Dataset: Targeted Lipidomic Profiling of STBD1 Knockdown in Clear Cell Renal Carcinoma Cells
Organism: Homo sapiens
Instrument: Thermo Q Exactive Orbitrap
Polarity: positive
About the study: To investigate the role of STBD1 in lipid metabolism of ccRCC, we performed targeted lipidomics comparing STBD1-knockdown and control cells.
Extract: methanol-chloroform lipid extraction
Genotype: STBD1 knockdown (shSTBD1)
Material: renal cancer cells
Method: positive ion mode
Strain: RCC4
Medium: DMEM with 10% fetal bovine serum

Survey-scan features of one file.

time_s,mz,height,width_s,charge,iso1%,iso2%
741,593.599,6.4e4,8,-,-,-
741,776.809,6.3e4,70,-,-,-
741,830.667,4.9e4,21,1,50,-
741,822.636,2.5e4,11,-,-,-
743,624.630,3.9e5,8,1,51,-
743,688.622,1.1e5,8,1,52,-
743,876.649,7.5e4,6,-,-,-
743,666.640,6.5e4,6,-,-,-
743,731.751,3.3e4,10,-,-,-
743,867.626,2.4e4,6,-,-,-
744,873.268,2.6e5,7,1,81,70
744,648.630,1.6e5,12,1,45,-
744,670.612,1.5e5,16,1,46,-
744,635.682,1.1e5,6,1,39,-
744,399.309,2.3e4,11,-,-,-
746,634.614,3.8e5,6,1,43,-
746,616.604,3.7e5,6,1,47,-
746,850.631,4.8e4,6,-,-,-
746,672.570,4.7e4,6,1,61,-
746,901.670,4.4e4,6,-,-,-
746,801.654,4.1e4,23,-,-,-
746,453.168,3.4e4,18,-,-,-
746,814.690,3.0e4,25,-,-,-
746,860.695,2.9e4,8,-,-,-
747,846.679,5.2e5,8,1,55,14
747,824.699,1.6e5,6,1,50,-
747,779.511,1.3e5,6,1,54,-
747,695.561,1.0e5,8,1,37,-
747,806.688,6.6e4,6,-,-,-
747,711.534,2.9e4,6,-,-,-
747,414.270,2.3e4,51,-,-,-
747,701.411,2.3e4,30,-,-,-
749,630.581,1.8e5,8,1,41,-
749,590.589,7.0e4,8,-,-,-
749,651.534,6.4e4,7,-,-,-
749,608.599,6.0e4,8,-,-,-
749,944.713,2.7e4,12,1,59,-
751,798.683,4.5e5,8,1,54,-
751,780.673,2.2e5,8,1,52,-
751,669.544,1.4e5,7,1,46,-
